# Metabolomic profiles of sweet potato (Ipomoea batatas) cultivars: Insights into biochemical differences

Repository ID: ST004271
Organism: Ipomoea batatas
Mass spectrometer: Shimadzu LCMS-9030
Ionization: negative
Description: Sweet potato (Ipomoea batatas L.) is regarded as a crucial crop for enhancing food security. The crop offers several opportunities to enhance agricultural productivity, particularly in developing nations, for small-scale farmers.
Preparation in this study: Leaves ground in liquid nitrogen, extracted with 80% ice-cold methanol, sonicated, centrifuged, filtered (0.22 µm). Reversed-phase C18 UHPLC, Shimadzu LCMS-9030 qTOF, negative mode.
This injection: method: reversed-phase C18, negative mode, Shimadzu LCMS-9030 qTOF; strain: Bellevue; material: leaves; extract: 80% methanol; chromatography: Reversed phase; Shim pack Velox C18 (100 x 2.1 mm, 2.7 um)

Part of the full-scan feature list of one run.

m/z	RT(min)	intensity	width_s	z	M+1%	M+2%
491.178	3.68	1.4e3	4	-	-	-
931.239	3.68	1.1e3	2	-	-	-
735.216	3.69	2.6e3	3	1	37	-
421.166	3.69	1.5e3	4	-	-	-
895.212	3.69	1.1e3	5	-	-	-
694.135	3.69	1.1e3	5	-	-	-
625.295	3.69	2.7e3	2	-	-	-
624.992	3.69	2.5e3	1	-	-	-
625.928	3.69	2.4e3	1	-	-	-
629.153	3.69	1.4e3	5	-	-	-
206.082	3.69	1.2e3	5	-	-	-
823.198	3.69	9.8e2	6	-	-	-
625.581	3.69	9.4e2	1	-	-	-
929.242	3.69	3.4e3	3	1	46	-
385.115	3.69	3.3e3	5	-	-	-
625.890	3.69	1.6e3	2	-	-	-
618.182	3.69	8.6e2	3	-	-	-
626.899	3.70	1.9e3	2	1	28	-
625.403	3.70	1.9e3	3	-	-	-
664.122	3.70	1.0e3	4	-	-	-
641.153	3.70	2.9e3	5	1	34	-
203.092	3.70	2.8e3	4	-	-	-
626.876	3.70	2.3e3	2	-	-	-
876.227	3.70	1.9e3	3	1	54	-
626.666	3.70	1.5e3	3	-	-	-
931.223	3.70	1.1e3	2	-	-	-
625.763	3.70	2.4e3	2	3	67	-
625.917	3.70	1.6e3	2	2	108	-
997.255	3.70	1.1e3	2	-	-	-
281.140	3.70	9.4e2	4	-	-	-
407.110	3.70	9.0e2	6	-	-	-
625.999	3.71	2.1e3	2	-	-	-
626.790	3.71	1.4e3	3	-	-	-
626.844	3.71	1.3e3	5	-	-	-
624.942	3.71	1.3e3	2	-	-	-
626.312	3.71	2.3e3	5	-	-	-
662.123	3.71	2.1e3	4	-	-	-
625.689	3.71	1.8e3	3	-	-	-
625.826	3.71	1.6e3	2	-	-	-
626.373	3.71	1.6e3	2	-	-	-
626.054	3.71	1.4e3	2	-	-	-
931.249	3.71	1.4e3	3	-	-	-
409.591	3.71	1.3e3	6	-	-	-
626.931	3.71	1.2e3	2	2	60	-
359.078	3.72	2.7e3	4	-	-	-
663.117	3.72	2.5e3	5	-	-	-
625.508	3.72	1.4e3	1	-	-	-
626.759	3.72	1.3e3	4	-	-	-
626.633	3.72	1.1e3	4	-	-	-
737.141	3.72	9.6e2	3	-	-	-
723.116	3.72	2.1e3	5	-	-	-
961.229	3.72	1.8e3	4	1	64	-
636.167	3.72	1.4e3	3	-	-	-
707.125	3.72	9.6e2	4	-	-	-
627.960	3.72	9.5e2	2	-	-	-
431.193	3.72	2.7e3	4	-	-	-
626.811	3.72	1.3e3	3	-	-	-
977.207	3.72	1.1e3	5	-	-	-
542.638	3.73	3.0e3	4	2	52	-
625.540	3.73	1.1e3	4	-	-	-
526.124	3.73	3.9e3	4	2	44	-
625.949	3.73	1.7e3	3	2	85	-
625.728	3.73	1.5e3	2	-	-	-
668.157	3.73	1.4e3	4	-	-	-
625.672	3.73	1.3e3	3	-	-	-
626.510	3.73	1.0e3	4	-	-	-
626.033	3.73	1.8e3	2	-	-	-
469.083	3.73	1.2e3	4	-	-	-
626.725	3.73	1.1e3	5	-	-	-
493.099	3.73	9.5e2	3	-	-	-
635.164	3.74	3.6e3	3	-	-	-
433.114	3.74	3.5e3	5	-	-	-
471.152	3.74	2.1e3	3	-	-	-
485.131	3.74	9.0e2	4	-	-	-
548.135	3.74	3.6e3	5	2	47	-
773.193	3.74	1.5e3	2	2	49	-
573.057	3.74	1.2e3	4	-	-	-
817.222	3.74	1.1e3	3	1	56	-
357.215	3.74	1.1e3	3	-	-	-
982.258	3.74	3.6e3	5	1	43	-
787.176	3.74	2.0e3	3	1	39	-
429.141	3.74	1.8e3	3	-	-	-
477.104	3.74	8.8e2	3	-	-	-
679.186	3.75	1.6e3	3	-	-	-
939.243	3.75	1.1e3	2	1	56	-
451.104	3.75	1.1e3	2	-	-	-
439.125	3.75	9.2e2	3	-	-	-
625.293	3.75	3.7e3	3	-	-	-
383.139	3.75	3.5e3	2	1	22	-
515.283	3.75	3.5e3	1	-	-	-
539.131	3.75	1.6e3	2	2	58	-
899.174	3.75	1.1e3	4	-	-	-
437.204	3.75	1.0e3	3	-	-	-
462.170	3.75	8.9e2	3	-	-	-
554.137	3.76	2.6e3	2	2	59	-
853.222	3.76	1.2e3	2	1	57	-
555.143	3.76	3.1e3	3	2	63	-
819.218	3.76	2.6e3	2	-	-	-
755.205	3.76	8.6e2	3	-	-	-
461.167	3.76	3.8e3	3	-	-	-
427.183	3.76	3.8e3	3	1	22	-
570.150	3.76	3.7e3	3	2	53	-
857.219	3.76	1.5e3	3	-	-	-
549.141	3.76	1.0e3	4	-	-	-
329.124	3.76	9.2e2	2	-	-	-
763.212	3.77	2.8e3	2	1	41	-
883.232	3.77	2.6e3	4	-	-	-
516.024	3.77	2.6e3	2	-	-	-
516.720	3.77	2.5e3	2	-	-	-
515.063	3.77	2.6e3	2	-	-	-
517.235	3.77	2.5e3	13	-	-	-
516.774	3.78	3.0e3	12	-	-	-
516.211	3.78	1.9e3	2	-	-	-
547.144	3.78	1.5e3	2	-	-	-
517.731	3.78	2.1e3	11	-	-	-
335.078	3.78	1.3e3	5	-	-	-
982.271	3.78	1.2e3	5	-	-	-
518.612	3.78	1.1e3	4	-	-	-
515.941	3.79	3.3e3	4	2	54	-
515.534	3.79	2.4e3	10	-	-	-
517.091	3.79	1.7e3	12	-	-	-
884.236	3.79	1.2e3	4	-	-	-
514.936	3.79	1.2e3	3	-	-	-
517.268	3.79	2.2e3	12	-	-	-
517.373	3.79	1.2e3	1	-	-	-
515.995	3.80	2.6e3	4	2	98	-
517.759	3.80	1.6e3	10	-	-	-
516.529	3.80	2.5e3	11	-	-	-
516.986	3.80	1.4e3	11	2	73	-
515.966	3.80	3.8e3	10	-	-	-
516.931	3.81	1.3e3	4	-	-	-
355.094	3.81	1.4e3	7	-	-	-
516.474	3.81	2.8e3	11	-	-	-
516.841	3.81	2.3e3	11	-	-	-
465.145	3.81	1.7e3	4	-	-	-
517.809	3.81	1.1e3	9	-	-	-
515.038	3.82	3.5e3	2	-	-	-
516.874	3.82	1.7e3	11	-	-	-
516.664	3.82	3.4e3	12	-	-	-
516.556	3.82	2.5e3	11	-	-	-
191.015	3.82	1.2e3	2	-	-	-
597.103	3.82	2.8e3	12	-	-	-
179.035	3.82	1.6e3	9	-	-	-
518.648	3.82	1.4e3	5	-	-	-
135.045	3.83	2.0e3	9	-	-	-
257.056	3.83	1.9e3	9	-	-	-
451.090	3.83	1.7e3	4	-	-	-
517.372	3.83	1.4e3	1	-	-	-
418.167	3.83	8.8e2	4	-	-	-
803.185	3.84	2.8e3	5	-	-	-
301.035	3.84	2.5e3	5	-	-	-
395.150	3.84	1.5e3	4	-	-	-
512.794	3.84	1.4e3	2	-	-	-
382.992	3.84	1.1e3	5	-	-	-
562.149	3.84	9.2e2	2	-	-	-
805.200	3.84	1.5e3	4	-	-	-
519.254	3.84	8.7e2	6	-	-	-
516.235	3.85	3.0e3	11	-	-	-
984.292	3.85	2.2e3	5	1	56	-
517.342	3.85	1.5e3	2	-	-	-
535.111	3.85	9.4e2	4	-	-	-
599.145	3.85	1.7e3	4	-	-	-
354.001	3.85	1.4e3	1	-	-	-
477.105	3.85	3.1e3	4	-	-	-
980.222	3.85	1.8e3	3	1	54	-
433.209	3.86	2.0e3	9	-	-	-
381.996	3.86	1.9e3	5	-	-	-
678.163	3.86	1.7e3	2	-	-	-
513.163	3.86	1.4e3	8	-	-	-
516.744	3.86	3.5e3	7	-	-	-
804.189	3.86	1.4e3	4	-	-	-
993.233	3.86	1.1e3	6	-	-	-
464.092	3.87	3.8e3	7	-	-	-
516.078	3.87	2.5e3	10	-	-	-
519.232	3.87	1.3e3	2	-	-	-
518.074	3.87	9.5e2	10	-	-	-
517.559	3.87	2.0e3	6	-	-	-
173.045	3.87	1.6e3	5	-	-	-
899.274	3.87	1.5e3	8	1	43	-
979.219	3.87	3.7e3	4	-	-	-
518.610	3.87	1.2e3	4	-	-	-
515.939	3.88	3.8e3	3	-	-	-
516.692	3.88	2.8e3	13	-	-	-
517.673	3.88	1.8e3	11	-	-	-
518.215	3.88	1.5e3	11	-	-	-
967.293	3.88	1.0e3	5	-	-	-
439.183	3.88	1.0e3	4	-	-	-
515.835	3.88	3.4e3	12	-	-	-
515.885	3.88	3.2e3	10	-	-	-
516.587	3.88	3.1e3	11	-	-	-
516.805	3.88	2.9e3	12	-	-	-
517.595	3.88	1.9e3	9	-	-	-
516.956	3.88	1.6e3	8	3	85	-
515.569	3.88	3.5e3	10	-	-	-
516.016	3.88	3.5e3	8	-	-	-
516.718	3.88	3.3e3	4	-	-	-
515.784	3.88	3.2e3	10	-	-	-
516.396	3.88	3.1e3	10	-	-	-
516.047	3.88	3.0e3	10	-	-	-
516.343	3.88	2.6e3	9	-	-	-
516.211	3.88	2.4e3	8	-	-	-
517.622	3.88	1.5e3	11	-	-	-
517.785	3.88	1.3e3	10	-	-	-
518.702	3.88	8.7e2	11	-	-	-
515.995	3.89	2.8e3	4	-	-	-
805.175	3.89	1.6e3	4	-	-	-
516.904	3.89	1.5e3	6	-	-	-
598.106	3.89	9.2e2	12	-	-	-
516.614	3.89	3.4e3	6	-	-	-
474.113	3.89	2.9e3	10	-	-	-
515.515	3.89	2.7e3	11	-	-	-
516.367	3.89	2.5e3	11	-	-	-
517.055	3.89	2.0e3	12	-	-	-
517.019	3.89	1.9e3	11	2	73	-
635.144	3.89	8.7e2	6	-	-	-
886.252	3.90	1.0e3	4	-	-	-
435.224	3.90	8.8e2	17	-	-	-
517.703	3.91	1.8e3	11	-	-	-
517.205	3.91	1.7e3	11	-	-	-
562.136	3.91	1.2e3	4	-	-	-
519.193	3.91	2.0e3	5	-	-	-
518.248	3.91	1.2e3	6	-	-	-
465.095	3.91	1.1e3	8	-	-	-
518.613	3.91	1.1e3	2	-	-	-
515.487	3.92	3.5e3	12	-	-	-
885.249	3.92	2.4e3	5	-	-	-
514.111	3.92	1.7e3	14	-	-	-
525.108	3.92	3.4e3	6	-	-	-
463.255	3.92	3.0e3	5	-	-	-
367.106	3.92	2.5e3	6	-	-	-
511.089	3.92	1.6e3	9	-	-	-
377.182	3.92	1.3e3	3	-	-	-
611.119	3.92	1.1e3	2	-	-	-
821.108	3.92	1.2e3	4	1	61	-
457.172	3.92	1.1e3	4	-	-	-
225.023	3.92	1.0e3	4	-	-	-
787.176	3.93	1.9e3	8	1	41	-
329.125	3.93	1.9e3	4	-	-	-
922.360	3.93	1.1e3	2	-	-	-
519.247	3.93	1.1e3	1	-	-	-
879.206	3.93	9.8e2	4	-	-	-
881.128	3.93	1.6e3	4	1	56	-
925.220	3.93	1.1e3	4	-	-	-
870.218	3.93	8.8e2	1	-	-	-
464.259	3.93	8.7e2	3	-	-	-
515.806	3.94	3.0e3	2	-	-	-
509.088	3.94	2.6e3	6	-	-	-
739.248	3.94	2.4e3	3	1	54	-
907.231	3.94	1.6e3	4	1	46	-
337.151	3.94	1.5e3	4	-	-	-
871.232	3.94	1.0e3	4	-	-	-
487.126	3.94	1.0e3	7	-	-	-
516.020	3.94	1.9e3	2	-	-	-
465.145	3.94	1.7e3	4	-	-	-
607.268	3.94	1.6e3	3	-	-	-
963.243	3.94	1.2e3	4	-	-	-
561.199	3.94	9.3e2	3	-	-	-
693.149	3.95	2.1e3	10	-	-	-
563.179	3.95	1.7e3	3	-	-	-
726.213	3.95	1.4e3	4	-	-	-
369.119	3.95	9.5e2	3	-	-	-
305.106	3.95	1.8e3	5	-	-	-
515.461	3.95	1.8e3	3	-	-	-
583.110	3.95	1.4e3	5	-	-	-
221.066	3.95	1.1e3	5	-	-	-
467.097	3.95	8.7e2	3	-	-	-
723.183	3.95	8.6e2	4	-	-	-
161.024	3.95	3.2e3	6	-	-	-
449.150	3.95	1.2e3	8	-	-	-
542.132	3.95	9.6e2	4	-	-	-
725.211	3.96	3.2e3	5	-	-	-
364.998	3.96	2.1e3	4	-	-	-
475.219	3.96	2.0e3	7	1	29	-
515.450	3.96	1.8e3	2	-	-	-
867.200	3.96	1.4e3	3	-	-	-
715.226	3.96	9.0e2	7	-	-	-
387.110	3.96	2.3e3	4	1	32	-
259.025	3.96	1.8e3	6	-	-	-
451.103	3.96	1.7e3	4	-	-	-
977.232	3.96	1.3e3	2	-	-	-
584.090	3.96	1.1e3	5	-	-	-
526.112	3.96	1.0e3	8	-	-	-
133.029	3.97	2.8e3	5	-	-	-
515.684	3.97	2.1e3	2	-	-	-
661.158	3.97	1.7e3	5	-	-	-
407.192	3.97	1.2e3	5	-	-	-
693.279	3.97	1.2e3	5	-	-	-
193.346	3.97	9.0e2	4	-	-	-
449.099	3.97	1.1e3	4	-	-	-
583.208	3.97	1.0e3	5	-	-	-
535.105	3.97	9.4e2	5	-	-	-
674.126	3.97	9.2e2	3	-	-	-
516.394	3.97	9.1e2	1	-	-	-
707.163	3.97	2.6e3	9	-	-	-
503.122	3.97	1.9e3	10	-	-	-
134.036	3.97	1.5e3	4	-	-	-
221.086	3.97	1.4e3	4	-	-	-
560.150	3.97	1.1e3	5	-	-	-
497.110	3.97	9.9e2	6	-	-	-
515.827	3.98	1.4e3	3	-	-	-
415.153	3.98	1.1e3	6	-	-	-
300.027	3.98	1.1e3	5	-	-	-
491.118	3.98	1.2e3	6	-	-	-
977.245	3.98	1.1e3	1	-	-	-
914.144	3.98	9.2e2	4	-	-	-
559.147	3.98	3.5e3	5	-	-	-
588.249	3.98	2.7e3	5	-	-	-
507.188	3.98	2.6e3	4	1	33	-
739.136	3.98	2.6e3	9	-	-	-
515.619	3.98	2.0e3	3	-	-	-
506.270	3.98	1.8e3	4	-	-	-
493.176	3.98	1.3e3	5	-	-	-
515.984	3.98	1.2e3	2	-	-	-
315.051	3.98	1.1e3	5	-	-	-
669.184	3.98	1.0e3	4	-	-	-
781.203	3.99	2.0e3	4	1	45	-
515.781	3.99	1.6e3	3	-	-	-
627.110	3.99	1.2e3	13	-	-	-
965.270	3.99	9.6e2	5	-	-	-
133.069	3.99	9.0e2	4	-	-	-
533.095	3.99	3.2e3	4	1	32	-
513.105	3.99	2.6e3	19	-	-	-
264.099	3.99	1.3e3	4	-	-	-
515.930	3.99	1.3e3	3	-	-	-
515.503	3.99	1.2e3	2	-	-	-
411.134	3.99	9.9e2	5	-	-	-
671.201	4.00	2.0e3	5	1	48	-
740.139	4.00	1.3e3	8	-	-	-
825.219	4.00	1.3e3	5	-	-	-
553.194	4.00	1.0e3	8	-	-	-
933.118	4.00	9.7e2	5	-	-	-
515.746	4.00	1.6e3	2	-	-	-
509.169	4.00	1.4e3	5	-	-	-
693.103	4.00	1.2e3	8	-	-	-
527.051	4.00	9.4e2	6	-	-	-
336.038	4.00	8.7e2	5	-	-	-
265.075	4.01	3.4e3	4	-	-	-
673.123	4.01	2.2e3	8	-	-	-
490.108	4.01	2.1e3	5	-	-	-
515.349	4.01	1.2e3	6	-	-	-
699.136	4.01	1.2e3	5	-	-	-
193.148	4.01	1.7e3	4	-	-	-
484.155	4.01	1.3e3	5	-	-	-
498.339	4.01	1.0e3	5	-	-	-
541.192	4.01	8.7e2	8	-	-	-
353.021	4.01	2.6e3	1	-	-	-
349.151	4.01	2.0e3	4	-	-	-
345.109	4.01	1.1e3	4	-	-	-
999.278	4.01	9.2e2	5	-	-	-
515.475	4.01	9.1e2	4	-	-	-
515.513	4.02	1.7e3	2	-	-	-
543.210	4.02	1.0e3	6	-	-	-
193.383	4.02	9.9e2	2	-	-	-
432.183	4.02	9.8e2	4	-	-	-
516.331	4.02	9.7e2	3	-	-	-
596.165	4.02	9.0e2	3	-	-	-
519.118	4.02	3.6e3	5	1	33	-
439.162	4.02	2.6e3	6	-	-	-
679.264	4.02	1.6e3	7	-	-	-
191.019	4.02	1.5e3	5	-	-	-
515.363	4.02	1.4e3	3	-	-	-
516.224	4.02	1.2e3	3	-	-	-
709.179	4.03	2.9e3	12	-	-	-
497.335	4.03	2.7e3	5	-	-	-
841.259	4.03	2.6e3	4	-	-	-
505.210	4.03	2.4e3	4	1	33	-
516.035	4.03	1.8e3	3	-	-	-
607.205	4.03	1.8e3	5	-	-	-
513.203	4.03	1.8e3	5	-	-	-
435.096	4.03	1.6e3	6	-	-	-
825.232	4.03	1.3e3	2	-	-	-
597.221	4.03	2.0e3	7	-	-	-
309.101	4.03	1.4e3	4	-	-	-
515.385	4.03	1.3e3	4	-	-	-
516.613	4.03	1.1e3	1	-	-	-
515.454	4.03	1.0e3	4	-	-	-
711.124	4.03	8.8e2	6	-	-	-
551.214	4.03	1.9e3	6	1	38	-
611.178	4.03	1.8e3	6	-	-	-
549.255	4.03	1.4e3	2	-	-	-
329.117	4.03	1.0e3	4	-	-	-
708.166	4.03	9.9e2	9	-	-	-
333.139	4.03	9.0e2	5	-	-	-
558.066	4.03	8.8e2	4	-	-	-
597.388	4.04	2.2e3	4	-	-	-
239.129	4.04	2.0e3	4	-	-	-
515.902	4.04	1.3e3	1	-	-	-
843.269	4.04	1.1e3	4	-	-	-
677.328	4.04	9.8e2	2	-	-	-
440.165	4.04	8.7e2	5	-	-	-
431.136	4.04	2.2e3	5	-	-	-
547.235	4.04	1.6e3	5	-	-	-
508.292	4.04	1.5e3	4	-	-	-
599.201	4.04	1.3e3	3	-	-	-
710.182	4.04	1.2e3	7	-	-	-
842.262	4.04	1.2e3	4	-	-	-
475.124	4.04	9.2e2	4	-	-	-
553.229	4.04	1.1e3	7	-	-	-
515.025	4.04	1.1e3	2	-	-	-
473.205	4.04	1.0e3	6	-	-	-
